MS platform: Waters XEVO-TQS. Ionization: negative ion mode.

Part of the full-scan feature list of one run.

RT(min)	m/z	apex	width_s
5.40	498.909	7.7e6	10
5.40	498.845	6.8e6	8
5.40	206.171	5.7e6	45
5.40	205.595	5.4e6	37
5.40	204.122	5.0e6	51
5.40	205.787	5.0e6	35
5.40	203.866	4.9e6	59
5.40	203.738	4.9e6	86
5.40	223.525	4.0e6	67
5.40	313.233	3.1e6	31
5.40	766.707	2.9e6	47
5.40	221.988	2.6e6	16
5.40	313.745	2.5e6	24
5.40	767.219	2.4e6	10
5.44	205.723	6.6e6	43
5.44	834.182	5.1e6	57
5.44	223.397	3.7e6	69
5.44	766.131	3.3e6	16
5.44	224.037	3.2e6	80
5.44	833.926	3.1e6	31
5.44	221.924	2.8e6	43
5.44	313.809	2.6e6	18
5.44	311.440	2.6e6	14
5.44	766.259	2.5e6	33
5.44	766.643	2.5e6	24
5.44	766.387	2.3e6	47
5.47	498.205	1.8e7	8
5.47	498.013	1.7e7	8
5.47	497.885	1.6e7	10
5.47	498.141	1.5e7	12
5.47	497.821	1.2e7	12
5.47	499.358	5.1e6	8
5.47	835.078	4.7e6	53
5.47	834.630	4.1e6	59
5.47	223.461	4.0e6	61
5.47	766.195	3.3e6	31
5.47	283.395	3.1e6	18
5.47	835.655	3.0e6	24
5.47	315.346	2.3e6	27
5.47	293.064	2.3e6	14
5.47	203.290	2.0e6	16
5.47	766.771	2.0e6	8
5.51	834.374	5.2e6	47
5.51	290.695	4.7e6	14
5.51	223.717	4.0e6	39
5.51	766.451	3.6e6	41
5.51	835.270	3.5e6	51
5.51	834.886	3.4e6	53
5.51	293.256	3.2e6	14
5.51	766.835	2.9e6	18
5.51	766.515	2.9e6	41
5.51	313.489	2.6e6	33
5.51	187.793	2.2e6	16
5.54	291.207	8.6e6	10
5.54	290.951	7.9e6	12
5.54	291.143	7.2e6	8
5.54	291.271	6.9e6	8
5.54	291.335	6.7e6	12
5.54	291.079	6.5e6	10
5.54	291.463	6.5e6	10
5.54	290.887	6.3e6	10
5.54	291.399	6.1e6	10
5.54	203.802	6.0e6	45
5.54	291.591	4.0e6	8
5.54	221.796	3.8e6	45
5.54	835.014	3.7e6	29
5.54	280.770	3.5e6	29
5.54	207.900	3.4e6	31
5.54	766.003	3.4e6	18
5.54	296.906	2.8e6	49
5.54	207.772	2.5e6	49
5.54	178.764	2.3e6	16
5.54	207.836	2.3e6	35
5.54	212.447	1.9e6	29
5.57	291.015	8.2e6	18
5.57	290.823	7.1e6	12
5.57	291.527	6.2e6	6
5.57	204.058	5.2e6	35
5.57	290.759	5.2e6	8
5.57	834.822	5.2e6	51
5.57	223.909	4.5e6	43
5.57	835.142	4.2e6	61
5.57	60.674	3.9e6	18
5.57	834.694	3.9e6	49
5.57	120.169	3.8e6	14
5.57	203.418	3.8e6	39
5.57	123.883	3.7e6	51
5.57	280.834	3.5e6	14
5.57	766.323	3.4e6	47
5.57	281.410	3.2e6	18
5.57	225.254	2.9e6	41
5.57	297.674	2.8e6	43
5.57	125.869	2.7e6	41
5.57	221.540	2.7e6	45
5.57	315.218	2.6e6	14
5.57	324.695	2.6e6	29
5.57	125.997	2.5e6	39
5.57	297.930	2.4e6	20
5.57	123.499	2.3e6	20
5.61	62.147	1.5e7	16
5.61	61.763	1.5e7	18
5.61	95.001	5.7e6	14
5.61	203.930	5.7e6	31
5.61	205.403	5.7e6	20
5.61	61.379	5.5e6	14
5.61	834.246	5.4e6	51
5.61	205.851	5.2e6	45
5.61	61.122	4.5e6	14
5.61	834.502	4.4e6	14
5.61	123.819	4.4e6	41
5.61	137.268	4.3e6	10
5.61	60.866	4.2e6	27
5.61	203.546	4.2e6	20
5.61	95.257	4.1e6	22
5.61	835.206	4.0e6	55
5.61	223.781	3.9e6	55
5.61	315.282	3.9e6	22
5.61	95.321	3.7e6	14
5.61	292.551	3.7e6	20
5.61	225.766	3.6e6	18
5.61	315.090	3.5e6	14
5.61	206.299	3.1e6	16
5.61	125.933	2.9e6	10
5.61	138.036	2.9e6	41
5.61	281.282	2.8e6	20
5.61	203.354	2.6e6	39
5.61	123.947	2.5e6	27
5.61	313.553	2.5e6	33
5.61	225.638	2.2e6	22
5.61	766.899	2.2e6	22
5.61	94.489	2.1e6	18
5.61	313.874	2.0e6	27
5.64	136.243	2.8e7	51
5.64	62.275	1.3e7	14
5.64	62.339	8.2e6	14
5.64	136.499	7.2e6	16
5.64	205.915	6.4e6	45
5.64	205.979	6.0e6	47
5.64	205.659	5.4e6	22
5.64	205.531	5.4e6	35
5.64	223.845	5.3e6	31
5.64	277.248	5.3e6	10
5.64	206.107	5.2e6	65
5.64	206.043	5.2e6	49
5.64	205.467	4.9e6	51
5.64	94.809	4.8e6	41
5.64	225.894	4.2e6	14
5.64	276.992	4.0e6	14
5.64	212.895	3.9e6	69
5.64	61.251	3.7e6	24
5.64	834.950	3.7e6	49
5.64	203.482	3.7e6	51
5.64	224.101	3.6e6	39
5.64	835.334	3.5e6	39
5.64	124.075	3.5e6	39
5.64	61.186	3.4e6	12
5.64	835.462	3.3e6	47
5.64	123.755	3.1e6	39
5.64	313.297	3.0e6	27
5.64	225.318	2.8e6	43
5.64	297.546	2.8e6	20
5.64	767.283	2.8e6	14
5.64	231.145	2.6e6	29
5.64	315.666	2.6e6	14
5.64	124.011	2.5e6	31
5.64	233.322	2.5e6	16
5.64	126.253	2.4e6	12
5.64	138.100	2.4e6	31
5.64	231.209	2.0e6	16
5.64	313.105	2.0e6	27
5.68	61.955	1.8e7	14
5.68	62.019	1.6e7	16
5.68	61.635	1.5e7	16
5.68	61.507	9.4e6	18
5.68	61.443	7.1e6	18
5.68	315.410	5.5e6	18
5.68	224.165	5.5e6	31
5.68	94.681	4.8e6	24
5.68	206.235	4.6e6	24
5.68	223.973	4.6e6	27
5.68	315.794	3.7e6	27
5.68	313.681	3.6e6	29
5.68	315.730	3.6e6	10
5.68	315.474	3.6e6	20
5.68	221.860	3.3e6	63
5.68	94.553	3.2e6	31
5.68	221.732	3.2e6	47
5.68	767.027	3.2e6	22
5.68	293.128	3.0e6	18
5.68	315.858	2.9e6	20
5.68	221.604	2.9e6	51
5.68	221.668	2.8e6	69
5.68	315.154	2.8e6	10
5.68	766.579	2.7e6	45
5.68	137.716	2.6e6	27
5.68	315.538	2.6e6	29
5.68	123.563	2.6e6	22
5.68	313.617	2.5e6	35
5.68	312.913	2.4e6	16
5.68	173.193	2.3e6	12
5.68	315.987	2.2e6	10
5.68	222.180	2.1e6	20
5.68	225.510	2.1e6	43
5.68	179.148	2.1e6	10
5.71	136.307	2.8e7	18
5.71	136.371	2.3e7	14
5.71	61.699	1.8e7	14
5.71	61.827	1.6e7	16
5.71	61.891	1.6e7	14
5.71	62.211	1.5e7	16
5.71	62.083	1.5e7	16
5.71	136.435	1.3e7	14
5.71	61.571	1.3e7	18
5.71	135.154	1.0e7	12
5.71	135.218	1.0e7	14
5.71	135.282	7.2e6	12
5.71	135.346	7.0e6	16
5.71	94.937	4.8e6	16
5.71	203.674	4.8e6	43
5.71	304.717	4.7e6	18
5.71	137.332	4.2e6	12
5.71	834.758	4.1e6	45
5.71	834.118	4.1e6	43
5.71	204.186	3.7e6	24
5.71	137.524	3.7e6	29
5.71	159.937	3.6e6	27
5.71	325.399	3.5e6	45
5.71	169.479	3.4e6	12
5.71	123.691	3.3e6	16
5.71	222.052	3.2e6	24
5.71	159.809	2.9e6	14
5.71	137.652	2.9e6	37
5.71	147.322	2.8e6	10
5.71	225.830	2.8e6	41
5.71	225.574	2.7e6	45
5.71	126.061	2.7e6	16
5.71	138.164	2.5e6	16
5.71	304.845	2.5e6	10
5.71	325.591	2.4e6	37
5.71	312.785	1.9e6	27
5.74	294.857	2.4e7	8
5.74	295.497	2.3e7	8
5.74	294.921	2.3e7	8
5.74	295.369	2.2e7	8
5.74	295.049	2.2e7	10
5.74	295.241	2.2e7	10
5.74	295.433	2.1e7	8
5.74	294.985	2.1e7	12
5.74	295.113	2.1e7	10
5.74	295.177	2.1e7	10
5.74	294.792	2.0e7	8
5.74	295.305	2.0e7	10
5.74	295.561	1.5e7	8
5.74	294.729	1.5e7	10
5.74	294.664	1.4e7	10
5.74	295.625	1.2e7	8
5.74	294.600	1.2e7	10
5.74	295.689	1.1e7	8
5.74	295.753	9.2e6	10
5.74	295.817	7.4e6	8
5.74	295.881	6.9e6	10
5.74	296.201	5.2e6	16
5.74	223.653	5.2e6	45
5.74	296.329	5.2e6	22
5.74	296.073	5.1e6	18
5.74	296.009	5.0e6	22
5.74	294.472	3.9e6	53
5.74	223.589	3.8e6	45
5.74	137.972	3.4e6	35
5.74	325.527	3.1e6	33
5.74	213.215	2.9e6	24
5.74	123.627	2.8e6	75
5.74	159.873	2.7e6	20
5.74	138.292	2.3e6	12
5.78	296.265	5.2e6	14
5.78	294.536	4.3e6	22
5.78	296.137	3.6e6	14
5.78	173.129	3.0e6	16
5.81	137.908	2.9e6	33
5.81	326.743	2.1e6	14
5.85	317.267	6.6e6	6
5.85	316.883	6.3e6	8
5.85	317.203	5.3e6	12
5.85	317.011	4.6e6	20
5.85	317.139	4.3e6	24
5.85	317.075	4.1e6	14
5.85	316.947	4.1e6	27
5.85	316.691	4.1e6	27
5.85	317.395	3.8e6	10
5.85	316.819	3.6e6	33
5.85	327.000	3.4e6	8
5.85	223.268	2.3e6	8
5.85	207.644	1.9e6	14
5.88	283.139	7.9e6	16
5.88	283.459	5.4e6	14
5.88	283.523	3.9e6	8
5.91	282.883	6.1e6	20
5.91	226.342	2.3e6	12
5.95	283.011	8.3e6	16
5.95	283.203	6.9e6	12
5.95	282.947	6.7e6	14
5.95	283.331	6.6e6	14
5.95	283.395	6.0e6	12
5.95	283.267	6.0e6	10
5.95	282.755	5.3e6	12
5.95	223.333	2.0e6	16
5.98	308.879	1.3e7	18
5.98	308.943	1.1e7	18
5.98	137.844	2.8e6	20
5.98	278.657	2.1e6	10
6.02	308.751	1.1e7	16
6.02	309.199	1.0e7	16
6.02	309.071	9.8e6	20
6.02	309.391	8.9e6	16
6.02	212.511	3.3e6	53
6.02	310.224	2.5e6	14
6.05	309.135	1.1e7	14
6.05	309.263	9.8e6	16
6.05	308.815	9.7e6	16
6.05	309.327	9.1e6	16
6.05	309.455	8.4e6	14
6.05	308.623	7.3e6	12
6.05	309.519	6.5e6	10
6.05	213.087	6.0e6	27
6.05	213.023	4.0e6	55
6.08	309.007	1.2e7	16
6.08	308.687	9.7e6	14
6.08	299.851	5.5e6	8
6.08	309.648	4.9e6	8
6.08	310.160	2.6e6	14
6.12	298.954	3.4e7	8
6.12	299.211	3.4e7	8
6.12	298.826	3.3e7	8
6.12	299.403	3.2e7	8
6.12	299.339	3.1e7	8
6.12	299.275	3.1e7	8
6.12	299.467	2.5e7	8
6.12	299.531	1.6e7	8
6.12	299.595	1.2e7	12
6.12	299.659	9.8e6	10
6.12	427.074	5.1e6	12
6.12	300.107	5.1e6	8
6.12	213.151	4.4e6	20
6.12	169.479	2.4e6	16
6.15	212.703	3.7e6	65
6.15	226.278	2.4e6	18
6.15	316.563	2.1e6	31
6.19	323.478	1.4e7	14
6.19	323.350	1.4e7	16
6.19	322.774	1.3e7	18
6.19	322.966	1.3e7	14
6.19	323.606	6.2e6	14
6.19	225.125	4.6e6	33
6.19	247.793	4.2e6	12
6.19	247.409	4.1e6	10
6.19	227.175	3.3e6	24
6.19	181.133	2.8e6	18
6.22	323.158	1.4e7	14
6.22	322.838	1.2e7	18
6.22	323.414	1.2e7	18
6.22	322.710	1.2e7	14
6.22	323.222	1.1e7	18
6.22	322.646	7.9e6	10
6.22	323.542	6.8e6	14
6.22	181.069	5.3e6	24
6.22	226.598	4.8e6	31
6.22	322.582	4.8e6	8
6.22	324.246	4.4e6	12
6.22	180.941	3.8e6	18
6.22	247.665	3.1e6	18
6.25	322.902	1.2e7	20
6.25	323.030	9.7e6	18
6.25	226.406	5.3e6	41
6.25	323.670	4.8e6	12
6.25	324.182	4.5e6	14
6.25	212.959	3.9e6	49
6.29	323.286	1.4e7	16
6.29	323.094	1.4e7	18
6.29	169.415	5.4e6	27
6.29	156.287	3.7e6	18
6.29	118.760	3.4e6	18
6.29	180.365	2.5e6	16
6.32	441.096	3.1e7	12
6.32	441.160	3.0e7	12
6.32	313.617	2.9e7	10
6.32	440.968	2.7e7	12
6.32	313.681	2.6e7	10
6.32	441.416	2.1e7	12
6.32	310.480	1.9e7	12
6.32	440.583	1.8e7	10
6.32	313.745	1.6e7	10
6.32	314.130	1.2e7	10
6.32	314.194	1.2e7	10
6.32	313.809	1.2e7	8
6.32	441.672	1.2e7	8
6.32	147.065	1.2e7	27
6.32	314.002	1.2e7	10
6.32	313.874	1.1e7	10
6.32	314.258	1.1e7	8
6.32	440.519	1.1e7	8
